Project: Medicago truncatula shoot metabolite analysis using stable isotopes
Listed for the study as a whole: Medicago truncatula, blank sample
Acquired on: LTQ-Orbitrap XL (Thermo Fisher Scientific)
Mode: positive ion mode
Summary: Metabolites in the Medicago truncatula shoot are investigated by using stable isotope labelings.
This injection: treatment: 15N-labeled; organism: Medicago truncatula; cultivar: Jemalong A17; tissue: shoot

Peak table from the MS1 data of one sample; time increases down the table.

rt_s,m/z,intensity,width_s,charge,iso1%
797,232.980,2.0e5,72,-,-
797,172.076,1.5e5,10,-,-
799,268.139,3.0e5,26,1,12
799,243.126,1.4e5,8,-,-
799,277.103,1.4e5,24,1,17
801,237.087,3.8e5,8,1,9
801,273.095,3.1e5,28,-,-
801,358.208,2.2e5,10,1,15
801,335.132,1.9e5,10,1,12
801,160.108,1.3e5,10,-,-
803,222.089,7.8e5,9,1,12
803,204.079,2.4e5,9,1,14
803,205.133,1.3e5,10,-,-
803,175.087,1.3e5,9,-,-
805,418.135,7.9e5,9,-,-
805,419.132,5.2e5,9,1,16
807,287.111,3.4e5,15,1,12
807,229.107,1.8e5,13,1,13
809,402.198,6.0e5,8,1,15
809,407.153,1.9e5,8,1,14
809,196.155,1.8e5,13,1,10
809,342.140,1.3e5,11,1,13
811,781.262,3.4e5,12,1,36
811,798.289,3.2e5,10,1,32
811,803.244,2.0e5,10,1,30
811,410.108,1.7e5,12,2,32
811,307.123,1.7e5,10,-,-
811,328.083,1.4e5,8,-,-
811,144.048,1.2e5,10,-,-
812,348.129,2.3e5,12,1,15
812,181.074,1.7e5,10,-,-
812,361.140,1.3e5,10,-,-
814,321.106,3.0e5,10,1,13
814,320.109,1.4e5,8,-,-
814,322.103,1.2e5,10,-,-
817,195.088,4.8e5,60,-,-
817,167.013,3.0e5,134,-,-
819,298.150,1.6e5,10,-,-
819,219.098,1.5e5,10,-,-
821,471.028,1.2e5,8,-,-
